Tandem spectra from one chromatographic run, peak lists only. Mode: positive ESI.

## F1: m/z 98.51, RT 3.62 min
**+++ (>30%)** 98.51; 96.01; 87.00
**++ (5-30%)** 78.00
**+ (<5%)** 97.01; 96.51; 95.03; 95.01; 87.50; 86.00

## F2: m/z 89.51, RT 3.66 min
**+++ (>30%)** 87.00
**+ (<5%)** 87.50; 78.00

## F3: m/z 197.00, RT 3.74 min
**+++ (>30%)** 173.98
**++ (5-30%)** 197.03; 174.98; 173.86; 167.98; 155.97; 150.97; 141.10; 132.96; 129.99; 111.96
**+ (<5%)** 191.96; 142.95; 115.94

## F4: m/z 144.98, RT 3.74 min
**+++ (>30%)** 144.98; 121.97
**++ (5-30%)** 131.96; 123.96

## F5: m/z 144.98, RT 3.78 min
**+++ (>30%)** 144.98; 121.97
**++ (5-30%)** 131.96; 123.96

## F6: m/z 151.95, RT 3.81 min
**+++ (>30%)** 107.96
**++ (5-30%)** 151.94; 141.52; 140.52; 140.01; 139.02; 129.98; 128.93; 128.02; 125.97; 112.02; 109.96; 108.96; 84.96

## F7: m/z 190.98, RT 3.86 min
**+++ (>30%)** 167.96; 149.95; 105.96
**++ (5-30%)** 171.98; 169.95; 169.08; 167.94; 166.97; 158.96; 151.95; 148.95; 146.98; 121.97; 107.96

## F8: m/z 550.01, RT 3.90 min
**+++ (>30%)** 526.99; 133.97
**++ (5-30%)** 538.51; 537.01; 528.00; 526.49; 444.44; 366.28; 326.88; 265.92; 246.87; 222.89; 149.02; 143.99

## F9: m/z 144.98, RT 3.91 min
**+++ (>30%)** 144.98; 121.97
**++ (5-30%)** 131.96
**+ (<5%)** 123.96

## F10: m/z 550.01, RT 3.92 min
**+++ (>30%)** 526.99
**++ (5-30%)** 530.99; 528.50; 502.59; 497.06; 488.25; 481.48; 471.96; 420.97; 403.76; 301.55; 291.94; 193.08; 115.96

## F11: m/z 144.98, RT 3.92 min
**+++ (>30%)** 144.98; 121.97
**++ (5-30%)** 131.96; 123.96

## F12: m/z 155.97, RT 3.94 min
**+++ (>30%)** 155.98; 150.97; 150.95; 149.99; 132.98; 132.96; 131.98; 129.99; 119.95; 113.96; 98.52; 97.06
**++ (5-30%)** 133.96; 131.95

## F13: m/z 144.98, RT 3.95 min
**+++ (>30%)** 144.98; 121.97
**++ (5-30%)** 131.96; 123.96

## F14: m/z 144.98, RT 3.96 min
**+++ (>30%)** 144.98; 121.97
**++ (5-30%)** 131.96; 123.96

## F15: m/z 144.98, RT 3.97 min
**+++ (>30%)** 144.98; 121.97
**++ (5-30%)** 131.96; 123.96

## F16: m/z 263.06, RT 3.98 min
**+++ (>30%)** 235.06
**++ (5-30%)** 257.01; 232.93; 232.04; 223.09; 220.97; 198.96; 196.97; 179.00; 148.98; 146.48; 133.97; 131.95; 86.95

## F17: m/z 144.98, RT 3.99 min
**+++ (>30%)** 144.98; 121.97
**++ (5-30%)** 131.96; 123.96

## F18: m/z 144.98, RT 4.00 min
**+++ (>30%)** 144.98; 121.97
**++ (5-30%)** 131.96; 123.96

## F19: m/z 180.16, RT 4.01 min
**+++ (>30%)** 163.13; 157.98
**++ (5-30%)** 180.01; 159.98; 158.15; 157.94; 157.01; 141.96; 134.94; 129.98; 107.06; 101.09; 101.07; 89.06

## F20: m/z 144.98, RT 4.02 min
**+++ (>30%)** 144.98; 121.97
**++ (5-30%)** 131.96; 123.96

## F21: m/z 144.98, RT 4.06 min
**+++ (>30%)** 144.98; 121.97
**++ (5-30%)** 131.96; 123.96

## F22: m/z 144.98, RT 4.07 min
**+++ (>30%)** 144.98; 121.97
**++ (5-30%)** 131.96; 123.96

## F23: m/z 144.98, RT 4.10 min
**+++ (>30%)** 144.98; 121.97
**++ (5-30%)** 131.96; 123.96

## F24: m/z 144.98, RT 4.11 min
**+++ (>30%)** 144.98; 121.97
**++ (5-30%)** 131.96; 123.96

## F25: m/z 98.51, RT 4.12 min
**+++ (>30%)** 98.51; 96.01; 87.00
**++ (5-30%)** 87.50
**+ (<5%)** 96.51; 78.00

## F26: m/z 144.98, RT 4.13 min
**+++ (>30%)** 144.98; 121.97
**++ (5-30%)** 131.96; 123.96

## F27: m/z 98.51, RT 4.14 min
**+++ (>30%)** 98.51; 96.01
**++ (5-30%)** 87.50; 87.00
**+ (<5%)** 95.01; 90.50; 86.50; 78.52; 78.00

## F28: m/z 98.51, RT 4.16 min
**+++ (>30%)** 98.51; 96.01; 87.00
**++ (5-30%)** 95.01
**+ (<5%)** 97.01; 96.50; 95.51; 92.27; 90.95; 89.50; 88.00; 87.51

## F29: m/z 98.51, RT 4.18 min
**+++ (>30%)** 98.51; 96.01; 87.00
**++ (5-30%)** 95.01
**+ (<5%)** 97.01; 90.95; 88.76; 88.00; 86.01

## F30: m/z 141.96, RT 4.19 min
**+++ (>30%)** 141.96; 131.97; 113.97; 90.95
**++ (5-30%)** 142.09; 141.92; 130.97; 124.95; 121.97; 118.94; 118.53; 112.96; 108.96; 97.97

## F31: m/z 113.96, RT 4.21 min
**+++ (>30%)** 113.96; 90.95
**++ (5-30%)** 108.96; 103.51; 102.51; 102.01; 101.00; 100.94; 92.00; 91.00
**+ (<5%)** 110.52; 101.51; 100.00; 90.93

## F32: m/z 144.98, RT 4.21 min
**+++ (>30%)** 144.98; 121.97
**++ (5-30%)** 131.96

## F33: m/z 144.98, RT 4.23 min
**+++ (>30%)** 144.98; 121.97
**++ (5-30%)** 131.96; 123.96

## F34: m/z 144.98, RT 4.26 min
**+++ (>30%)** 144.98; 121.97
**++ (5-30%)** 131.96; 123.96

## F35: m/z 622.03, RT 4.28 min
**+++ (>30%)** 622.03
**++ (5-30%)** 558.01; 540.00; 456.51; 351.96; 331.95; 311.95; 288.93; 245.94; 244.92; 227.93; 224.94; 223.92; 196.88

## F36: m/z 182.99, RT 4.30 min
**+++ (>30%)** 159.97; 141.96
**++ (5-30%)** 177.98; 160.97
**+ (<5%)** 113.96

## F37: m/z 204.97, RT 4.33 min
**+++ (>30%)** 181.98; 163.97
**++ (5-30%)** 205.01; 186.96; 181.62; 176.47; 172.06; 165.82; 164.97; 164.08; 159.97; 135.96; 121.98; 120.97

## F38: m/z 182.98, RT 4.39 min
**+++ (>30%)** 159.97; 141.96
**++ (5-30%)** 177.98; 160.97; 148.98; 142.96; 131.97; 130.97; 113.96; 90.95
**+ (<5%)** 182.98; 97.97; 88.93

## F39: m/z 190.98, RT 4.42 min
**+++ (>30%)** 167.96; 149.95; 105.96
**++ (5-30%)** 151.95; 150.95; 144.98; 107.96
**+ (<5%)** 166.97; 144.00; 125.97

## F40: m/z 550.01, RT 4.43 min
**+++ (>30%)** 527.49; 526.99; 133.97
**++ (5-30%)** 543.94; 537.54; 468.21; 442.88; 442.48; 317.93; 308.79; 302.98; 247.93; 243.93; 226.99

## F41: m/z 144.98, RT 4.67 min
**+++ (>30%)** 144.98; 121.97
**++ (5-30%)** 131.96; 123.96

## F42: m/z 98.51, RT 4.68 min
**+++ (>30%)** 98.51; 96.01; 87.00
**++ (5-30%)** 97.01; 95.01; 86.51
**+ (<5%)** 96.51; 95.51; 90.95; 87.12; 86.01; 81.52

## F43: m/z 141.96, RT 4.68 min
**+++ (>30%)** 141.96; 131.97; 113.96; 108.96
**++ (5-30%)** 141.92; 140.02; 133.98; 124.08; 121.96; 117.96; 114.24; 112.96; 106.94; 85.02

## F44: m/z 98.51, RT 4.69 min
**+++ (>30%)** 98.51; 96.01; 87.00
**++ (5-30%)** 88.01; 87.51
**+ (<5%)** 97.01; 96.51; 89.51

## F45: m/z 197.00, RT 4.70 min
**+++ (>30%)** 173.98
**++ (5-30%)** 192.00; 155.97; 142.97; 133.96; 132.96; 114.14; 111.98; 89.95
**+ (<5%)** 193.98; 176.40; 154.95; 148.53; 129.99

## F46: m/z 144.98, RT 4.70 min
**+++ (>30%)** 144.98; 121.97
**++ (5-30%)** 131.96; 123.96

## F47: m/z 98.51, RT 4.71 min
**+++ (>30%)** 98.51; 96.01; 87.00
**++ (5-30%)** 87.50; 78.00
**+ (<5%)** 97.01; 96.51; 90.95; 89.50; 86.01

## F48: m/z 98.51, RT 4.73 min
**+++ (>30%)** 98.51; 96.01; 87.00
**++ (5-30%)** 96.51; 89.51; 78.00
**+ (<5%)** 98.63; 96.15; 95.51; 92.89; 90.95; 90.68; 87.51; 86.01

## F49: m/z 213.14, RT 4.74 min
**+++ (>30%)** 213.14
**++ (5-30%)** 195.13; 184.01; 179.10; 173.97; 170.98; 150.96; 144.00; 131.02; 129.05
**+ (<5%)** 192.10; 189.98; 183.02; 90.95

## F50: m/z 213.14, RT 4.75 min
**+++ (>30%)** 213.14
**++ (5-30%)** 198.11; 197.11; 195.13; 193.63; 191.99; 188.97; 185.98; 181.51; 174.02; 172.96; 171.99; 171.96; 131.03

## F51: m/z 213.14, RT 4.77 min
**+++ (>30%)** 213.14
**++ (5-30%)** 208.43; 186.07; 180.06; 172.96; 171.96; 170.98; 160.99; 149.94; 146.05; 132.02; 131.93; 130.05; 129.04

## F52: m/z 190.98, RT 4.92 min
**+++ (>30%)** 167.96; 149.95; 105.96
**++ (5-30%)** 190.97; 169.96; 162.96; 162.50; 151.95; 150.94; 107.96
**+ (<5%)** 191.05; 166.96; 123.97; 84.09

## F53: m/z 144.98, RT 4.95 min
**+++ (>30%)** 144.98; 121.97
**++ (5-30%)** 131.96; 123.96

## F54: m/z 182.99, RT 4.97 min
**+++ (>30%)** 159.97
**++ (5-30%)** 177.98; 148.98; 141.96; 113.96; 90.95
**+ (<5%)** 160.97; 130.96

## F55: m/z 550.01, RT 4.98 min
**+++ (>30%)** 526.99
**++ (5-30%)** 537.01; 527.49; 526.00; 461.17; 414.84; 360.96; 355.54; 328.93; 320.92; 301.00; 247.93; 229.93; 213.07

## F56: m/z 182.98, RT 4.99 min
**+++ (>30%)** 159.97; 141.96
**++ (5-30%)** 177.98; 160.97; 148.98; 142.96; 131.97; 113.96; 90.95
**+ (<5%)** 182.98; 158.97

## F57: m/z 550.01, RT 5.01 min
**+++ (>30%)** 527.48; 526.99
**++ (5-30%)** 536.99; 528.01; 462.98; 398.28; 346.41; 333.38; 320.92; 309.03; 292.90; 133.97; 124.07; 115.96

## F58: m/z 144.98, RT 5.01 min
**+++ (>30%)** 144.98; 121.97
**++ (5-30%)** 131.96; 123.96

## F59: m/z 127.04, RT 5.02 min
**+++ (>30%)** 127.04
**++ (5-30%)** 127.08; 127.06; 126.95; 120.96; 116.96; 115.95; 111.02; 110.98; 102.97; 85.96; 84.96
**+ (<5%)** 90.95

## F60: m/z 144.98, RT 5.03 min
**+++ (>30%)** 144.98; 121.97
**++ (5-30%)** 131.96; 123.96

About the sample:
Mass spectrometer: maXis 4G
Run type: blank
Dataset: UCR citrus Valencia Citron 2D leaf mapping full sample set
